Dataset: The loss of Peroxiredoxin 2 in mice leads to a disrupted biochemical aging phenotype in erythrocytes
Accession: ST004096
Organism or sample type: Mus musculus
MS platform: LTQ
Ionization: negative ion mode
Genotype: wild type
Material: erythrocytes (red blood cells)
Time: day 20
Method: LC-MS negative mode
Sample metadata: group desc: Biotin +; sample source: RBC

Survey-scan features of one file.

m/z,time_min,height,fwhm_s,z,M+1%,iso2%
302.1,3.30,1.3e3,3,-,-,-
418.9,3.30,1.0e3,3,-,-,-
519.5,3.30,1.0e3,2,-,-,-
458.5,3.30,9.5e2,3,1,40,-
240.1,3.30,2.0e3,2,-,-,-
174.2,3.30,1.4e3,27,-,-,-
232.1,3.30,1.3e3,11,-,-,-
418.1,3.30,1.2e3,3,-,-,-
309.2,3.30,1.1e3,4,-,-,-
373.0,3.31,2.8e3,2,1,20,-
526.1,3.31,1.2e3,8,-,-,-
344.6,3.31,1.0e3,5,-,-,-
394.9,3.31,9.9e2,3,-,-,-
288.8,3.32,9.6e2,12,-,-,-
735.5,3.33,1.2e3,2,-,-,-
539.8,3.33,1.1e3,3,-,-,-
243.0,3.34,6.1e3,2,-,-,-
360.8,3.34,1.3e3,2,-,-,-
247.0,3.34,1.3e3,9,-,-,-
523.7,3.34,1.0e3,6,-,-,-
269.2,3.35,5.0e3,3,-,-,-
100.3,3.35,1.9e3,53,-,-,-
416.7,3.35,1.4e3,5,-,-,-
389.1,3.35,9.6e2,3,-,-,-
271.1,3.36,1.9e3,3,-,-,-
456.5,3.36,1.1e3,7,-,-,-
441.4,3.36,1.0e3,4,-,-,-
208.1,3.37,5.9e3,2,-,-,-
330.9,3.37,2.6e3,2,-,-,-
335.8,3.37,1.0e3,3,-,-,-
224.1,3.37,1.0e3,4,-,-,-
470.7,3.37,9.4e2,2,-,-,-
209.1,3.37,1.8e3,13,-,-,-
396.4,3.37,1.4e3,2,-,-,-
252.0,3.38,1.3e4,3,-,-,-
440.1,3.38,1.3e3,5,-,-,-
260.5,3.38,1.0e3,4,-,-,-
142.2,3.39,3.2e3,3,-,-,-
418.7,3.39,1.5e3,3,-,-,-
456.0,3.39,1.0e3,4,-,-,-
366.5,3.39,9.8e2,4,-,-,-
258.5,3.39,9.4e2,1,-,-,-
430.1,3.40,1.9e3,3,-,-,-
476.3,3.40,9.7e2,5,1,32,-
313.2,3.41,4.6e3,1,1,29,-
208.1,3.41,4.1e3,2,-,-,-
417.0,3.41,1.7e3,4,-,-,-
373.6,3.42,1.1e3,10,-,-,-
494.6,3.42,1.0e3,3,-,-,-
333.7,3.43,1.9e3,11,-,-,-
460.2,3.43,1.7e3,3,-,-,-
496.4,3.43,1.2e3,3,-,-,-
312.5,3.43,2.6e3,12,-,-,-
316.4,3.43,2.1e3,4,-,-,-
270.2,3.43,1.6e3,23,-,-,-
474.7,3.43,1.1e3,6,-,-,-
268.2,3.43,1.1e3,4,-,-,-
315.1,3.44,1.2e3,5,-,-,-
412.6,3.44,1.2e3,12,-,-,-
432.2,3.45,7.9e3,2,1,25,25
266.7,3.45,1.6e3,3,-,-,-
396.1,3.45,1.1e3,9,-,-,-
512.1,3.45,1.1e3,3,-,-,-
530.6,3.45,1.0e3,3,1,53,-
517.7,3.45,1.0e3,3,-,-,-
525.8,3.46,1.6e3,2,-,-,-
370.9,3.46,9.5e2,4,-,-,-
220.3,3.47,1.4e3,14,-,-,-
454.4,3.47,1.1e3,4,-,-,-
224.3,3.47,1.1e3,6,-,-,-
444.9,3.47,1.0e3,5,-,-,-
413.8,3.47,9.4e2,2,-,-,-
823.4,3.47,9.4e2,4,-,-,-
435.5,3.47,9.3e2,11,-,-,-
192.2,3.47,1.3e3,4,-,-,-
240.2,3.47,1.2e3,8,-,-,-
154.2,3.48,2.0e3,12,-,-,-
301.0,3.48,1.1e3,14,-,-,-
216.2,3.48,1.0e3,19,-,-,-
164.1,3.49,8.5e3,2,-,-,-
350.5,3.49,1.8e3,11,-,-,-
456.4,3.49,1.7e3,8,-,-,-
264.4,3.49,1.6e3,6,-,-,-
461.1,3.49,9.6e2,2,-,-,-
524.0,3.49,9.4e2,6,-,-,-
266.9,3.50,2.3e3,12,-,-,-
257.2,3.50,1.3e3,22,-,-,-
386.5,3.50,1.1e3,10,-,-,-
149.1,3.50,9.9e3,2,-,-,-
328.6,3.50,2.2e3,19,-,-,-
326.8,3.50,1.3e3,5,-,-,-
501.5,3.50,1.2e3,4,-,-,-
392.5,3.50,1.2e3,6,-,-,-
551.8,3.51,1.2e3,3,-,-,-
272.5,3.51,1.2e3,3,-,-,-
259.0,3.51,1.2e3,7,-,-,-
237.0,3.51,1.0e3,4,-,-,-
463.9,3.51,9.4e2,7,-,-,-
261.2,3.52,3.1e3,14,-,-,-
504.5,3.52,1.0e3,8,-,-,-
550.9,3.52,1.0e3,2,-,-,-
524.7,3.52,9.5e2,9,-,-,-
144.3,3.53,9.0e3,2,-,-,-
518.4,3.53,1.3e3,14,-,-,-
294.2,3.53,1.0e3,3,-,-,-
266.3,3.53,9.7e2,4,-,-,-
250.2,3.53,2.7e3,6,-,-,-
374.7,3.53,1.1e3,2,-,-,-
313.1,3.54,3.5e3,2,-,-,-
395.9,3.54,1.3e3,3,-,-,-
314.4,3.54,1.2e3,6,-,-,-
492.0,3.54,9.9e2,6,-,-,-
160.2,3.55,2.6e3,10,-,-,-
434.5,3.55,1.9e3,3,-,-,-
170.2,3.55,1.9e3,7,-,-,-
244.2,3.56,2.1e3,2,-,-,-
266.6,3.56,1.8e3,4,-,-,-
352.3,3.56,1.1e3,5,-,-,-
228.2,3.56,3.0e3,6,-,-,-
202.3,3.56,2.2e3,2,-,-,-
441.3,3.56,2.0e3,2,-,-,-
434.1,3.56,1.6e3,3,-,-,-
478.6,3.56,1.3e3,3,-,-,-
442.5,3.56,1.1e3,5,-,-,-
460.8,3.57,1.1e3,5,-,-,-
540.3,3.57,9.7e2,2,-,-,-
258.6,3.58,1.6e3,6,-,-,-
502.8,3.58,1.0e3,2,-,-,-
345.0,3.58,1.0e3,6,-,-,-
365.4,3.58,9.6e2,7,-,-,-
417.8,3.59,1.6e3,5,-,-,-
326.5,3.59,1.6e3,2,-,-,-
246.5,3.59,1.5e3,3,-,-,-
344.6,3.59,1.2e3,3,-,-,-
485.2,3.59,9.3e2,3,-,-,-
249.2,3.60,7.0e3,14,-,-,-
221.1,3.60,3.8e3,3,-,-,-
440.6,3.60,2.6e3,9,-,-,-
311.2,3.60,2.0e3,5,-,-,-
267.0,3.60,1.8e3,3,-,-,-
315.2,3.60,1.3e3,6,-,-,-
329.5,3.60,1.3e3,2,-,-,-
384.7,3.60,1.3e3,5,-,-,-
300.2,3.60,1.0e3,7,-,-,-
376.3,3.60,9.7e2,4,-,-,-
233.1,3.60,1.3e3,22,-,-,-
502.2,3.60,1.2e3,15,-,-,-
431.3,3.60,9.9e2,2,-,-,-
459.7,3.60,9.8e2,5,-,-,-
492.3,3.61,1.0e3,10,-,-,-
443.6,3.61,9.8e2,6,-,-,-
299.4,3.62,1.5e3,4,-,-,-
196.1,3.62,1.1e3,25,-,-,-
484.2,3.62,9.4e2,4,-,-,-
469.1,3.63,5.5e3,2,1,31,-
512.8,3.63,2.6e3,2,-,-,-
514.2,3.63,1.6e3,6,-,-,-
303.9,3.63,1.4e3,1,-,-,-
268.0,3.63,1.2e3,6,-,-,-
574.7,3.63,1.1e3,4,-,-,-
456.1,3.63,1.4e3,5,-,-,-
280.4,3.63,1.4e3,6,-,-,-
507.0,3.64,1.2e3,5,-,-,-
224.2,3.64,1.0e3,8,-,-,-
450.6,3.64,9.7e2,11,-,-,-
333.7,3.65,2.3e3,11,-,-,-
501.8,3.65,1.1e3,6,-,-,-
309.1,3.65,9.7e2,4,-,-,-
502.6,3.66,1.5e3,3,-,-,-
384.8,3.66,1.1e3,11,-,-,-
342.9,3.66,1.3e3,3,-,-,-
363.3,3.66,1.1e3,7,-,-,-
315.1,3.66,1.0e3,6,-,-,-
144.4,3.67,5.9e3,6,-,-,-
418.5,3.67,2.3e3,5,-,-,-
242.3,3.67,2.2e3,10,-,-,-
505.9,3.67,1.5e3,5,-,-,-
478.4,3.67,1.3e3,5,-,-,-
524.1,3.67,1.2e3,7,-,-,-
394.9,3.67,1.1e3,16,-,-,-
463.7,3.67,9.9e2,11,-,-,-
325.3,3.68,3.4e3,2,-,-,-
386.7,3.68,1.3e3,6,-,-,-
651.3,3.68,9.7e2,4,-,-,-
412.5,3.68,9.6e2,2,-,-,-
624.4,3.69,1.5e3,1,-,-,-
140.2,3.69,1.3e3,27,-,-,-
338.7,3.69,1.2e3,4,-,-,-
293.1,3.69,1.1e3,15,-,-,-
513.3,3.69,1.0e3,3,-,-,-
342.6,3.69,1.0e3,8,-,-,-
494.3,3.69,9.6e2,5,-,-,-
436.5,3.70,1.1e3,5,-,-,-
308.6,3.70,1.1e3,5,-,-,-
286.6,3.70,2.3e3,9,-,-,-
350.6,3.70,2.3e3,33,-,-,-
344.6,3.70,1.1e3,4,-,-,-
617.9,3.70,1.0e3,3,-,-,-
582.1,3.71,9.9e2,5,-,-,-
532.2,3.71,9.3e2,4,-,-,-
